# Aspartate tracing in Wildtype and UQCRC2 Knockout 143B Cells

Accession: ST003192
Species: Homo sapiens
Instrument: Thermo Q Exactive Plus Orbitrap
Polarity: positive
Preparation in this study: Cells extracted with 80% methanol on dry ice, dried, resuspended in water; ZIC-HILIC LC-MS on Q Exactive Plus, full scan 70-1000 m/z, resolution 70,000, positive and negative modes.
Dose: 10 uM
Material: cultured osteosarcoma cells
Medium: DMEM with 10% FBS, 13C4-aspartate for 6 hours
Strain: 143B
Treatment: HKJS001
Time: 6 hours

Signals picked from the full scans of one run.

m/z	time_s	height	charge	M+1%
115.075	734	2.9e4	-	-
110.097	734	2.8e4	-	-
74.095	735	7.7e4	-	-
159.157	735	3.4e4	-	-
125.060	735	3.2e4	-	-
281.938	735	3.0e4	-	-
185.111	737	1.9e5	-	-
270.242	737	2.9e4	-	-
124.041	738	1.3e5	-	-
358.233	738	3.5e4	-	-
304.175	740	3.5e4	-	-
185.081	740	3.4e4	-	-
123.051	740	2.9e4	-	-
195.101	740	2.7e4	-	-
140.070	741	2.7e4	-	-
216.632	742	6.5e4	-	-
236.164	742	2.9e4	-	-
225.148	742	2.8e4	-	-
126.066	742	2.8e4	-	-
282.154	742	2.8e4	-	-
267.143	744	4.2e4	-	-
251.185	744	3.0e4	-	-
145.097	745	3.5e4	-	-
173.165	745	3.0e4	-	-
115.131	747	3.3e4	-	-
91.095	747	3.1e4	-	-
143.118	750	3.9e4	-	-
122.060	750	3.0e4	-	-
243.185	751	1.2e5	-	-
99.056	751	3.7e4	-	-
166.107	751	2.9e4	-	-
173.074	751	2.8e4	-	-
111.117	751	2.6e4	-	-
129.102	753	2.4e5	-	-
271.143	753	2.3e5	-	-
250.050	753	1.6e5	-	-
171.143	753	4.9e4	-	-
176.093	753	4.1e4	-	-
399.144	753	3.6e4	-	-
355.154	753	3.5e4	-	-
